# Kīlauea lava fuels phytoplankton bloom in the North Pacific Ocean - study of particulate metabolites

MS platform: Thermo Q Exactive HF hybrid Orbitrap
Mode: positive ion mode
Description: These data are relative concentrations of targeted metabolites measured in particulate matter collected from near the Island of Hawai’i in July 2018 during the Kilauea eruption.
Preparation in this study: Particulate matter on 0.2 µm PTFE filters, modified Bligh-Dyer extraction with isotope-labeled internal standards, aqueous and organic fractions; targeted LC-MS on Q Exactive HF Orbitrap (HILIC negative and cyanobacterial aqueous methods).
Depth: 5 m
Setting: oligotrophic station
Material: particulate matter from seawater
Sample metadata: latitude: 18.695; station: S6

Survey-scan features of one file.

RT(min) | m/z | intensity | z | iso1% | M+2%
0.61 | 246.9886 | 1.1e6 | - | - | -
0.61 | 303.4508 | 1.0e6 | - | - | -
0.61 | 500.3509 | 1.0e6 | - | - | -
0.61 | 155.9803 | 1.0e6 | - | - | -
0.61 | 217.4701 | 1.0e6 | - | - | -
0.61 | 333.2695 | 1.0e6 | - | - | -
0.61 | 173.9903 | 1.0e6 | - | - | -
0.61 | 218.4515 | 1.0e6 | - | - | -
0.61 | 292.4615 | 9.9e5 | - | - | -
0.61 | 291.9427 | 9.9e5 | - | - | -
0.61 | 292.4174 | 9.6e5 | - | - | -
0.61 | 148.9905 | 9.4e5 | - | - | -
0.61 | 437.9040 | 9.4e5 | - | - | -
0.61 | 177.9478 | 9.3e5 | - | - | -
0.62 | 244.0239 | 1.7e7 | 1 | 11 | 13
0.62 | 183.5321 | 4.9e6 | - | - | -
0.62 | 195.0401 | 3.6e6 | - | - | -
0.62 | 250.4728 | 3.0e6 | - | - | -
0.62 | 305.9584 | 2.7e6 | - | - | -
0.62 | 172.0063 | 2.5e6 | - | - | -
0.62 | 385.4237 | 2.5e6 | 2 | 73 | -
0.62 | 313.9472 | 2.4e6 | 2 | 47 | -
0.62 | 257.4979 | 2.3e6 | 2 | 48 | -
0.62 | 311.4576 | 2.1e6 | 2 | 60 | -
0.62 | 386.4221 | 2.0e6 | 2 | 50 | -
0.62 | 445.3924 | 1.8e6 | 2 | 61 | -
0.62 | 333.4440 | 1.8e6 | - | - | -
0.62 | 178.9963 | 1.6e6 | - | - | -
0.62 | 265.4868 | 1.5e6 | - | - | -
0.62 | 167.4883 | 1.5e6 | - | - | -
0.62 | 320.9195 | 1.4e6 | - | - | -
0.62 | 393.4125 | 1.4e6 | 2 | 62 | -
0.62 | 234.4640 | 1.4e6 | - | - | -
0.62 | 367.4000 | 1.4e6 | 2 | 67 | -
0.62 | 232.4490 | 1.3e6 | - | - | -
0.62 | 359.4111 | 1.3e6 | - | - | -
0.62 | 219.4680 | 1.3e6 | - | - | -
0.62 | 491.3634 | 1.3e6 | 2 | 70 | -
0.62 | 238.9649 | 1.2e6 | - | - | -
0.62 | 183.0173 | 1.2e6 | - | - | -
0.62 | 243.4826 | 1.1e6 | - | - | -
0.62 | 183.0158 | 1.1e6 | - | - | -
0.62 | 156.9968 | 1.1e6 | - | - | -
0.62 | 312.4560 | 1.1e6 | - | - | -
0.62 | 185.0050 | 1.1e6 | - | - | -
0.62 | 424.8972 | 1.1e6 | - | - | -
0.62 | 377.9089 | 1.1e6 | - | - | -
0.62 | 292.9592 | 1.0e6 | - | - | -
0.62 | 453.3813 | 1.0e6 | - | - | -
0.62 | 438.9025 | 8.8e5 | - | - | -
0.62 | 319.4466 | 8.7e5 | - | - | -
0.62 | 218.9748 | 1.1e7 | - | - | -
0.62 | 260.0014 | 3.7e6 | - | - | -
0.62 | 195.9588 | 2.9e6 | - | - | -
0.62 | 340.9446 | 1.9e6 | - | - | -
0.62 | 245.9899 | 1.7e6 | 2 | 47 | -
0.62 | 180.0128 | 1.7e6 | - | - | -
0.62 | 234.4819 | 1.5e6 | - | - | -
0.62 | 338.9118 | 1.2e6 | - | - | -
0.62 | 213.9691 | 1.2e6 | - | - | -
0.62 | 191.5208 | 1.2e6 | - | - | -
0.63 | 221.0078 | 1.2e7 | 1 | 11 | 14
0.63 | 368.9397 | 6.3e6 | 1 | 29 | 31
0.63 | 384.9171 | 3.0e6 | - | - | -
0.63 | 510.8590 | 2.2e6 | 1 | 50 | 55
0.63 | 172.5242 | 1.3e6 | - | - | -
0.63 | 363.9606 | 1.1e6 | - | - | -
0.63 | 164.9205 | 2.1e7 | - | - | -
0.63 | 229.9581 | 1.8e7 | 1 | 11 | 11
0.63 | 142.9386 | 1.5e7 | - | - | -
0.63 | 245.9356 | 7.7e6 | - | - | -
0.63 | 330.8628 | 7.7e6 | - | - | -
0.63 | 390.9215 | 5.3e6 | - | - | -
0.63 | 367.9056 | 4.4e6 | - | - | -
0.63 | 222.9196 | 2.0e6 | - | - | -
0.63 | 236.0716 | 1.8e6 | - | - | -
0.63 | 206.9420 | 1.6e6 | - | - | -
0.63 | 224.9791 | 1.3e6 | - | - | -
0.63 | 452.8924 | 1.3e6 | - | - | -
0.63 | 299.9306 | 1.2e6 | - | - | -
0.63 | 270.9846 | 1.1e6 | - | - | -
0.63 | 204.9091 | 1.0e6 | - | - | -
0.64 | 316.9776 | 1.1e7 | 1 | 21 | 27
0.64 | 251.9399 | 5.9e6 | - | - | -
0.64 | 228.9240 | 4.7e6 | - | - | -
0.64 | 332.9551 | 4.0e6 | - | - | -
0.64 | 293.9615 | 3.0e6 | - | - | -
0.64 | 309.9391 | 1.7e6 | - | - | -
0.64 | 267.9175 | 1.2e6 | - | - | -
0.64 | 141.0064 | 2.1e7 | - | - | -
0.64 | 159.0169 | 1.7e7 | 1 | 12 | 46
0.64 | 182.0329 | 1.6e7 | - | - | -
0.64 | 143.0036 | 9.7e6 | - | - | -
0.64 | 184.0302 | 7.8e6 | - | - | -
0.64 | 117.9907 | 6.3e6 | - | - | -
0.68 | 292.7845 | 7.4e6 | 1 | 10 | 65
0.68 | 159.0169 | 7.0e6 | 1 | 12 | 42
0.68 | 141.0063 | 7.0e6 | 1 | 13 | 42
0.68 | 182.0328 | 6.4e6 | 1 | 6 | 45
0.68 | 350.7432 | 5.9e6 | 1 | 14 | 91
0.68 | 290.7874 | 4.0e6 | - | - | -
0.68 | 234.8261 | 3.9e6 | 1 | 10 | 53
0.68 | 408.7018 | 3.8e6 | 1 | 13 | 99
0.68 | 606.5694 | 3.7e6 | - | - | -
0.68 | 526.6164 | 3.2e6 | - | - | -
0.68 | 348.7461 | 2.9e6 | - | - | -
0.68 | 468.6576 | 2.8e6 | - | - | -
0.68 | 232.8290 | 2.7e6 | 1 | 12 | -
0.68 | 354.7373 | 2.6e6 | - | - | -
0.68 | 528.6134 | 2.5e6 | - | - | -
0.68 | 466.6606 | 2.4e6 | - | - | -
0.68 | 524.6193 | 2.4e6 | - | - | -
0.68 | 412.6960 | 2.1e6 | - | - | -
0.68 | 296.7788 | 2.1e6 | - | - | -
0.68 | 192.0617 | 2.1e6 | - | - | -
0.68 | 117.9906 | 2.1e6 | - | - | -
0.68 | 666.5249 | 2.0e6 | - | - | -
0.68 | 275.8526 | 2.0e6 | - | - | -
0.68 | 217.8940 | 1.8e6 | - | - | -
0.68 | 176.8675 | 1.8e6 | - | - | -
0.68 | 782.4420 | 1.8e6 | - | - | -
0.68 | 780.4450 | 1.7e6 | - | - | -
0.68 | 702.4891 | 1.6e6 | - | - | -
0.68 | 215.8969 | 1.6e6 | - | - | -
0.68 | 584.5749 | 1.5e6 | - | - | -
0.68 | 406.7047 | 1.5e6 | - | - | -
0.68 | 700.4920 | 1.4e6 | - | - | -
0.68 | 644.5307 | 1.4e6 | - | - | -
0.68 | 250.8035 | 1.4e6 | - | - | -
0.68 | 308.7624 | 1.3e6 | - | - | -
0.68 | 200.9620 | 1.3e6 | - | - | -
0.68 | 530.6106 | 1.3e6 | - | - | -
0.68 | 157.9384 | 1.3e6 | - | - | -
0.68 | 586.5721 | 1.3e6 | - | - | -
0.68 | 136.0010 | 1.2e6 | - | - | -
0.68 | 642.5336 | 1.2e6 | - | - | -
0.68 | 248.8065 | 1.2e6 | - | - | -
0.68 | 704.4862 | 1.1e6 | - | - | -
0.68 | 724.4834 | 1.1e6 | - | - | -
0.68 | 194.8781 | 1.1e6 | - | - | -
0.68 | 542.5924 | 1.0e6 | - | - | -
0.68 | 391.7181 | 1.0e6 | - | - | -
0.68 | 306.7653 | 1.0e6 | - | - | -
0.68 | 310.7598 | 9.4e5 | - | - | -
0.68 | 786.4355 | 9.2e5 | - | - | -
0.68 | 424.6788 | 9.1e5 | - | - | -
0.68 | 484.6348 | 9.0e5 | - | - | -
0.68 | 464.6635 | 8.8e5 | - | - | -
0.68 | 159.9355 | 8.8e5 | - | - | -
0.69 | 151.0351 | 3.5e7 | 1 | 5 | 14
0.69 | 256.8204 | 3.1e7 | - | - | -
0.69 | 254.8234 | 2.5e7 | - | - | -
0.69 | 314.7790 | 1.9e7 | - | - | -
0.69 | 258.8176 | 1.6e7 | - | - | -
0.69 | 372.7377 | 1.4e7 | - | - | -
0.69 | 198.8620 | 1.4e7 | - | - | -
0.69 | 196.8649 | 1.4e7 | - | - | -
0.69 | 138.9064 | 1.3e7 | - | - | -
0.69 | 128.0193 | 1.2e7 | 1 | 13 | 13
0.69 | 316.7761 | 1.2e7 | - | - | -
0.69 | 312.7820 | 1.2e7 | - | - | -
0.69 | 374.7347 | 1.2e7 | - | - | -
0.69 | 430.6964 | 1.1e7 | - | - | -
0.69 | 432.6934 | 1.1e7 | - | - | -
0.69 | 140.9034 | 8.9e6 | - | - | -
0.69 | 370.7407 | 7.7e6 | - | - | -
0.69 | 490.6521 | 6.6e6 | - | - | -
0.69 | 96.9222 | 6.2e6 | - | - | -
0.69 | 488.6550 | 6.2e6 | - | - | -
0.69 | 434.6905 | 5.2e6 | - | - | -
0.69 | 200.8590 | 4.9e6 | - | - | -
0.69 | 376.7318 | 4.9e6 | - | - | -
0.69 | 428.6993 | 4.7e6 | - | - | -
0.69 | 548.6108 | 4.6e6 | - | - | -
0.69 | 152.0360 | 4.2e6 | 1 | 9 | -
0.69 | 492.6491 | 4.0e6 | - | - | -
0.69 | 110.0090 | 3.9e6 | 1 | 14 | 14
0.69 | 318.7732 | 3.7e6 | - | - | -
0.69 | 550.6078 | 3.6e6 | - | - | -
0.69 | 546.6138 | 3.5e6 | - | - | -
0.69 | 272.7944 | 3.5e6 | - | - | -
0.69 | 260.8146 | 3.3e6 | - | - | -
0.69 | 608.5664 | 3.2e6 | - | - | -
0.69 | 270.7973 | 2.5e6 | - | - | -
0.69 | 169.0457 | 2.5e6 | - | - | -
0.69 | 388.7115 | 2.4e6 | - | - | -
0.69 | 604.5724 | 2.4e6 | - | - | -
0.69 | 330.7530 | 2.4e6 | - | - | -
0.69 | 486.6579 | 2.3e6 | - | - | -
0.69 | 390.7086 | 2.1e6 | - | - | -
0.69 | 664.5279 | 2.0e6 | - | - | -
0.69 | 448.6675 | 2.0e6 | - | - | -
0.69 | 446.6704 | 1.9e6 | - | - | -
0.69 | 470.6548 | 1.9e6 | - | - | -
0.69 | 274.7915 | 1.9e6 | - | - | -
0.69 | 610.5632 | 1.8e6 | - | - | -
0.69 | 174.8704 | 1.8e6 | - | - | -
0.69 | 436.6875 | 1.8e6 | - | - | -
0.69 | 273.8554 | 1.7e6 | - | - | -
0.69 | 784.4387 | 1.7e6 | - | - | -
